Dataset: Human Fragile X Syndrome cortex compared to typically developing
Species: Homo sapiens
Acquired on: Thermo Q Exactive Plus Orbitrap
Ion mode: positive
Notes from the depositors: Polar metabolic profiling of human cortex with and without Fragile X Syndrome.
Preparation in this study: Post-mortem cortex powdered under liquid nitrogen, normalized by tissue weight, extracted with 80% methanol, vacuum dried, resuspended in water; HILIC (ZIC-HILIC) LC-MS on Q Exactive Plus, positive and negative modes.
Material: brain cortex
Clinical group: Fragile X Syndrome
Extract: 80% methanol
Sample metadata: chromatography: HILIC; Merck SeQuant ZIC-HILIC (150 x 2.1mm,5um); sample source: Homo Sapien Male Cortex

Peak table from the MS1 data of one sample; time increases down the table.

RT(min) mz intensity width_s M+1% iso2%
7.08 107.071 7.4e4 13 - -
7.08 333.191 5.3e4 10 - -
7.11 201.123 3.5e5 17 - -
7.11 177.087 3.2e5 27 - -
7.11 201.087 1.7e5 29 - -
7.11 279.031 1.2e5 13 - -
7.11 193.095 1.1e5 43 - -
7.11 165.049 9.8e4 29 - -
7.11 205.064 8.0e4 16 - -
7.11 114.055 7.0e4 10 - -
7.13 162.099 2.0e5 13 - -
7.13 371.113 1.6e5 16 - -
7.13 323.038 1.4e5 14 - -
7.13 164.057 1.2e5 43 - -
7.13 143.081 9.5e4 29 - -
7.13 200.128 6.0e4 9 - -
7.16 407.110 5.2e5 19 15 -
7.16 307.065 3.4e5 14 - -
7.16 226.080 2.1e5 43 - -
7.16 285.083 2.0e5 17 - -
7.16 365.174 1.3e5 25 - -
7.16 206.048 1.1e5 19 - -
7.16 229.079 1.0e5 27 - -
7.18 153.041 4.9e5 17 - -
7.18 136.062 4.7e5 23 - -
7.18 87.045 2.3e5 58 - -
7.18 214.127 1.1e5 23 - -
7.18 134.027 7.6e4 10 - -
7.18 245.082 5.6e4 12 - -
7.20 163.110 4.3e5 19 - -
7.20 284.135 3.3e5 27 - -
7.20 596.216 3.1e5 16 26 -
7.20 103.039 2.1e5 19 - -
7.20 224.113 1.5e5 27 - -
7.20 249.108 1.3e5 20 - -
7.20 275.190 1.2e5 22 - -
7.20 186.196 1.2e5 88 - -
7.20 175.054 8.2e4 19 - -
7.20 286.958 5.8e4 29 - -
7.23 102.092 5.3e5 19 - -
7.23 204.226 1.9e5 74 - -
7.23 270.107 1.5e5 46 - -
7.23 747.466 8.4e4 6 - -
7.25 248.124 4.1e5 27 - -
7.25 138.055 3.2e5 23 - -
7.25 275.015 1.1e5 13 - -
7.25 144.102 1.1e5 25 - -
7.25 128.954 1.0e5 16 - -
7.25 423.084 9.6e4 13 - -
7.25 247.165 8.9e4 19 - -
7.25 150.058 8.6e4 28 - -
7.25 168.066 7.9e4 12 - -
7.25 171.138 7.8e4 35 - -
7.25 232.043 6.7e4 25 - -
7.25 260.124 5.5e4 10 - -
7.28 175.108 4.5e5 16 - -
7.28 82.014 2.5e5 94 - -
7.28 162.123 2.0e5 22 - -
7.28 162.094 1.9e5 17 - -
7.28 105.070 8.7e4 23 - -
7.30 162.133 2.4e5 16 - -
7.30 207.098 2.3e5 32 - -
7.30 747.884 7.6e4 12 - -
7.30 289.139 5.5e4 10 - -
7.32 243.109 6.5e5 25 10 -
7.32 144.982 5.5e5 6 - -
7.32 119.086 5.4e5 32 - -
7.32 279.093 2.7e5 9 - -
7.32 243.186 2.5e5 10 - -
7.32 146.980 2.5e5 6 - -
7.32 148.043 2.3e5 25 - -
7.32 183.186 1.6e5 14 - -
7.32 137.107 1.6e5 23 - -
7.32 156.158 1.4e5 14 - -
7.32 181.008 1.3e5 16 - -
7.32 688.114 1.2e5 27 - -
7.32 165.139 9.9e4 16 - -
7.32 122.097 9.8e4 38 - -
7.32 168.069 9.2e4 13 - -
7.32 98.060 5.0e4 10 - -
7.32 113.060 4.8e4 17 - -
7.35 188.035 2.1e5 17 - -
7.35 149.027 1.9e5 16 - -
7.35 690.278 1.0e5 20 - -
7.35 164.092 9.0e4 12 - -
7.35 281.080 8.0e4 9 - -
7.35 279.047 7.9e4 26 - -
7.35 193.134 7.9e4 48 - -
7.35 369.140 6.1e4 7 - -
7.35 162.022 6.0e4 22 - -
7.35 86.006 5.3e4 23 - -
7.37 333.569 2.0e5 20 - -
7.37 272.124 1.2e5 17 - -
7.37 89.071 6.6e4 29 - -
7.37 225.087 5.8e4 7 - -
7.37 193.122 5.4e4 19 - -
7.40 276.144 4.3e5 23 14 -
7.40 129.066 3.4e5 19 - -
7.40 163.148 3.4e5 43 - -
7.40 233.059 2.3e5 16 - -
